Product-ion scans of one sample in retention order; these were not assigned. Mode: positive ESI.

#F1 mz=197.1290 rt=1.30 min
**Large [above 50% of base peak]** 174.9812; 156.9724; 138.9644; 120.9532
**Medium [10-50%]** 191.0884; 177.0525; 176.9835; 164.9430; 158.9683; 157.9862; 142.9860; 140.9629; 122.0865; 104.0484

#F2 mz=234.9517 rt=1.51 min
**Large [above 50% of base peak]** 234.9504
**Medium [10-50%]** 218.0511; 216.9425; 198.9309; 180.9220; 168.9259; 154.9503; 151.0919; 150.0576; 148.0940; 132.0430; 131.0899; 97.9929; 97.0682

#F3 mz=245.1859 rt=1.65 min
**Large [above 50% of base peak]** 162.0555
**Medium [10-50%]** 238.0387; 236.0235; 220.0294; 206.0133; 202.0192; 192.0361; 174.0240; 172.0071; 163.0577; 144.0444; 134.0592; 116.0494
**Small [below 10%]** 224.0226

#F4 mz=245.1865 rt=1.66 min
**Large [above 50% of base peak]** 162.0554
**Medium [10-50%]** 238.0392; 236.0233; 224.0232; 220.0292; 206.0125; 202.0168; 192.0339; 184.0074; 174.0222; 172.0059; 144.0451; 134.0601; 116.0502

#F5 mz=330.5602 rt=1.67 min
**Large [above 50% of base peak]** 162.0556
**Medium [10-50%]** 282.0297; 264.0188; 254.0339; 246.0057; 238.0385; 220.0293; 206.0137; 202.0171; 163.0577
**Small [below 10%]** 256.0494; 224.0231; 210.0434; 144.0450

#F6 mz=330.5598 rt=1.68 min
**Large [above 50% of base peak]** 162.0555
**Medium [10-50%]** 282.0269; 264.0177; 246.0076; 238.0378; 224.0241; 220.0287; 210.0449; 206.0140; 202.0176; 163.0598
**Small [below 10%]** 254.0334; 218.0124; 174.0242

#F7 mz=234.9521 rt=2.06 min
**Large [above 50% of base peak]** 234.9512
**Medium [10-50%]** 223.0999; 216.9423; 198.9297; 198.0790; 188.9646; 185.9191; 180.9259; 170.9662; 168.9691; 168.9242; 155.0122; 142.9812; 104.9609

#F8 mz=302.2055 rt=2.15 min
**Large [above 50% of base peak]** 195.0921
**Medium [10-50%]** 285.1244; 248.9526; 241.1289; 215.8961; 215.1198; 208.0944; 207.0903; 196.0956; 178.0618; 172.0764; 170.0603; 157.1320; 127.0413

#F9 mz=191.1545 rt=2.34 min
**Large [above 50% of base peak]** 191.1560
**Medium [10-50%]** 163.1172; 150.1164; 149.1092; 146.0966
**Small [below 10%]** 189.1451; 179.0048; 171.1249; 163.1039; 141.0222; 140.9679; 140.0583; 120.9688; 75.8993

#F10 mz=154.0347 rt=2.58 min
**Large [above 50% of base peak]** 146.0598; 133.0520; 132.0447; 129.0587; 128.0503; 102.0465
**Medium [10-50%]** 145.0538; 144.0441; 130.0650; 117.0608; 105.0589; 105.0321; 103.0411; 94.0079

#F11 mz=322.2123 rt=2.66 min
**Large [above 50% of base peak]** 322.2122; 280.1994; 120.0820; 110.0711
**Medium [10-50%]** 278.2191; 235.1810; 234.1933; 178.0733; 177.1382; 177.1045; 161.1096; 151.1206; 136.0658; 86.0974

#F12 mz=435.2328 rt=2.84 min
**Large [above 50% of base peak]** 435.2354; 376.1866
**Medium [10-50%]** 375.2007; 331.1753; 330.1920; 324.1384; 323.1684; 308.1457; 302.1869; 288.1715; 262.1561; 136.0775; 120.0800; 84.0831

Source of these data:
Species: Mus musculus
Acquired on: maXis
Treatment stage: Treatment
Method: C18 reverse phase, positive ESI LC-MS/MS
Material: feces
Treatment: 2FL in drinking water
Time: day of treatment: d3
